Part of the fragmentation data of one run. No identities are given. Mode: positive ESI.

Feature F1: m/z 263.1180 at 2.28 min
120.0363 100
116.0252 21
103.0054 13
98.9250 6
121.0396 5
116.9401 4
70.0068 3
84.0276 3
200.9882 3
93.0175 2
110.0236 2

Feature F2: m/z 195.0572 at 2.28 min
138.0255 100
150.9317 52
132.9165 40
195.0576 35
110.0232 24
122.9984 22
142.9136 11
83.0055 10
90.8955 9
72.8789 7
139.0282 7
168.9452 6
155.9384 5
173.9482 5
70.8984 5
108.9924 5
88.9166 4
106.9972 3

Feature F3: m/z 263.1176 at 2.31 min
120.0363 100
116.0254 25
103.0055 11
121.0402 9
70.0065 6
98.9238 2

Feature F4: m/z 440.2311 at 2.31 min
155.0445 100
127.0435 69
171.0422 30
143.0416 22
70.0068 18
183.1163 17
86.0062 15
110.0252 15
416.2150 14
156.0435 14
255.1220 14
86.0443 13
175.0867 11
129.0592 10
116.0258 10
425.2101 9
284.1028 9
250.1360 9

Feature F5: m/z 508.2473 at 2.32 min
110.0243 100
227.0873 62
508.2459 52
391.2000 28
241.0402 20
419.1938 18
86.0427 16
127.0426 13
215.1123 12
392.2021 12
209.0735 11
420.1987 9
481.1313 9
286.1196 8
336.0498 8
481.2503 8
490.2402 8
364.0473 8

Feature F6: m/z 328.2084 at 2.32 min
86.0429 100
116.0249 100
185.1335 65
72.0230 21
149.0208 16
70.0070 15
110.0225 14
129.0607 13
183.1174 11
192.9304 9
117.0270 9
229.1274 8
150.9321 8
210.9417 7
186.1347 7
213.1342 6
87.0462 6
112.0387 6

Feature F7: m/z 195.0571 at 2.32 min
138.0254 100
150.9305 68
132.9162 53
195.0567 39
142.9140 35
90.8956 14
70.9004 12
110.0224 12
122.9989 10
72.8803 10
139.0290 9
148.9344 8
111.9375 8
155.9368 7
84.0264 7
173.9523 6
168.9441 5
100.8975 5

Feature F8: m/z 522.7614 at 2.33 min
332.1302 100
86.0432 40
235.0680 36
148.0216 27
185.0600 24
70.0067 24
242.1260 23
472.2332 23
157.0594 21
129.0603 21
373.1601 20
444.2368 17
131.0758 17
240.1101 16
239.1263 15
356.1741 12
314.1198 12
84.0267 12

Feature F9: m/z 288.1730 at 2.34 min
86.0430 100
129.0601 25
118.0413 24
143.0791 13
175.0764 11
116.0247 10
72.0230 8
69.0114 8
87.0474 7
110.0245 6
227.1123 4
84.0275 4
171.0812 4
70.0066 4
157.0593 4
98.9235 3
185.0696 2

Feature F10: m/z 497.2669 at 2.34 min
230.0888 100
155.0442 48
127.0434 27
213.0597 13
70.0064 12
231.0909 11
133.0191 5
171.0430 5
156.0472 5
240.1449 3
250.1309 3
268.1435 3
128.0475 3
143.0420 2

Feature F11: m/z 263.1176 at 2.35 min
120.0361 100
116.0251 24
103.0050 10
121.0396 9
70.0072 6
98.9249 2

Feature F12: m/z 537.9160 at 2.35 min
416.2166 100
173.0227 63
171.0419 55
145.0222 40
288.0632 35
86.0063 34
331.1433 31
399.1860 26
175.0860 24
143.0419 19
242.0887 18
86.0439 17
417.2184 14
350.6848 13
216.0738 12
350.1781 12
332.1490 11
327.1609 10

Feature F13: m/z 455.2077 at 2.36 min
215.1114 100
127.0433 66
155.0441 38
70.0063 33
171.0419 29
129.0606 22
169.0990 22
86.0070 15
143.0774 14
143.0437 14
216.1147 13
167.0486 12
189.0562 10
83.9893 9
175.0851 9
302.1524 9
286.1237 9
86.0441 8

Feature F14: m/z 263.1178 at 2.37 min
120.0364 100
116.0252 22
103.0053 12
121.0398 9
70.0066 7
98.9257 3

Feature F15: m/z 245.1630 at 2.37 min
86.0433 100
83.9904 19
185.9633 16
157.9753 13
200.9857 11
110.0244 10
156.9897 10
98.9269 9
70.0068 9
84.0261 7
182.9766 6
139.9593 6
218.9616 5
118.9726 5
103.0063 5
87.0474 4
153.8542 4
167.9483 4

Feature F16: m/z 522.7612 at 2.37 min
332.1296 100
357.1642 46
187.0763 38
235.0686 36
148.0213 36
129.0611 31
244.1063 27
86.0431 27
472.2342 24
185.0609 22
157.0606 21
240.1096 19
373.1581 16
127.0447 15
260.1015 15
242.1257 14
203.0726 14
70.0078 14

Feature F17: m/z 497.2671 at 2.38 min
230.0885 100
155.0437 54
127.0445 24
213.0583 12
231.0891 10
70.0070 8
133.0195 7
171.0408 6
156.0490 6
129.0593 5
110.0255 5
86.0058 4
173.0559 3
136.0343 3
143.0425 3
149.0217 3
187.0401 3
268.1458 3

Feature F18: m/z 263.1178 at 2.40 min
120.0363 100
116.0251 22
103.0055 11
70.0066 8
121.0400 8

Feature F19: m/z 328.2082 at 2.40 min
116.0249 100
185.1331 67
86.0432 63
72.0231 32
70.0064 12
229.1297 11
213.1320 10
110.0245 6
186.1375 6
87.0466 5
117.0285 4
149.0224 3
210.9447 3
129.0602 3
120.0349 3
183.1144 3
115.0430 2
230.1268 2

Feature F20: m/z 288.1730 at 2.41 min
86.0425 100
129.0607 70
118.0415 26
72.0240 22
84.0267 13
110.0252 11
175.0759 11
120.0343 10
143.0777 9
132.0604 7
70.0067 7
185.0714 7
211.1086 6
87.0474 6
69.0118 6
112.0419 5
157.0630 5
183.1204 5

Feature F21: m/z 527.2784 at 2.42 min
187.0766 100
357.1647 60
244.1051 37
155.0439 30
171.0413 29
127.0423 28
86.0068 16
129.0594 16
143.0420 16
143.0795 16
358.1658 13
188.0792 12
70.0082 12
128.0455 12
156.0431 11
110.0243 11
286.1225 9
215.1147 9

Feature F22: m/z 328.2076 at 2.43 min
116.0252 100
86.0426 76
185.1333 43
72.0227 30
70.0068 15
229.1298 10
120.0362 9
110.0242 8
117.0282 7
213.1315 5
147.0740 5
129.0590 5
87.0454 4
84.0269 4
186.1373 4
244.1379 4
83.9909 4
115.0395 4

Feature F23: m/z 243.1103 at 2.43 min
98.9254 100
83.9900 73
86.0429 59
116.9410 46
172.0773 31
182.9749 21
185.9612 21
200.9897 20
134.9548 18
182.0621 15
132.0584 15
157.0527 12
170.0665 10
167.9492 9
156.9900 9
228.0764 9
152.9704 8
158.9348 7

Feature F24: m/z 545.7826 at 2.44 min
203.0728 100
155.0455 74
260.1039 71
127.0443 32
242.0914 22
366.6808 20
511.2729 17
322.0982 15
70.0066 15
311.1643 15
216.0987 14
445.2281 14
143.0790 14
187.0772 14
129.0598 12
156.0476 12
402.2155 12
229.1306 11

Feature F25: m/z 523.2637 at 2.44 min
217.0913 100
155.0442 47
127.0435 46
244.1051 30
369.1988 20
129.0584 20
215.1115 17
171.0419 16
309.1406 16
466.2600 15
70.0064 15
187.0750 15
357.1618 13
86.0421 10
260.1010 9
199.0764 9
341.2032 9
86.0072 8

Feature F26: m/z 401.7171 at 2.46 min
244.1057 100
147.0379 55
136.0347 43
299.1906 41
84.0270 31
70.0065 29
129.0597 28
181.1013 25
227.0763 24
233.1033 23
130.0075 23
281.1773 22
396.2481 15
245.1094 14
261.1008 11
182.0978 11
183.1171 10
200.1098 10

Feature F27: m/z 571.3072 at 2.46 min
230.0880 100
215.1114 38
243.1096 20
213.0591 13
231.0909 12
197.0979 8
133.0190 6
70.0065 6
329.1665 5
244.1119 5
216.1156 4
127.0441 4
155.0438 3
129.0613 3
428.2044 3
72.0234 2
331.1481 2
226.0962 2

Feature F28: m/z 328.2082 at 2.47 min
116.0248 100
86.0428 67
185.1334 33
110.0244 20
70.0065 19
72.0230 18
183.1181 14
129.0596 12
211.0805 10
84.0278 10
83.9902 9
229.1281 8
210.9427 6
186.1365 6
151.0464 5
149.0200 5
156.0391 5
192.9310 5

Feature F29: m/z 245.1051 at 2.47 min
172.0772 100
182.0637 98
157.0522 53
171.0693 51
167.0374 49
168.0453 41
170.0612 33
130.0226 26
158.0616 22
183.0685 19
86.0428 16
144.0406 16
131.0313 16
156.0429 14
173.0814 12
146.0206 12
228.0764 11
132.0374 9

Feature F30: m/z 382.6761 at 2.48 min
244.1419 100
167.0460 40
196.0291 35
217.1061 34
195.0459 26
147.0733 25
185.0595 18
70.0059 17
129.0598 17
102.0060 13
264.1131 13
259.0554 13
83.9898 11
245.1449 11
213.0615 11
120.0366 10
130.0429 9
84.0277 9

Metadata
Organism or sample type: Bacteroides thetaiotaomicron
Acquired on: impact HD
Preparation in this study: Cultures in diluted BHI, anaerobic, 48 h; extracted with 50% methanol-water; UltiMate 3000 UPLC, Kinetex C18 column (50x2.1 mm, 1.7 um), Maxis Impact Q-TOF, ESI positive mode.
Run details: medium: diluted BHI; treatment: chemical mixture; extract: 50% methanol-water; strain: VPI-5482; time: 48 h; setting: anaerobic
Data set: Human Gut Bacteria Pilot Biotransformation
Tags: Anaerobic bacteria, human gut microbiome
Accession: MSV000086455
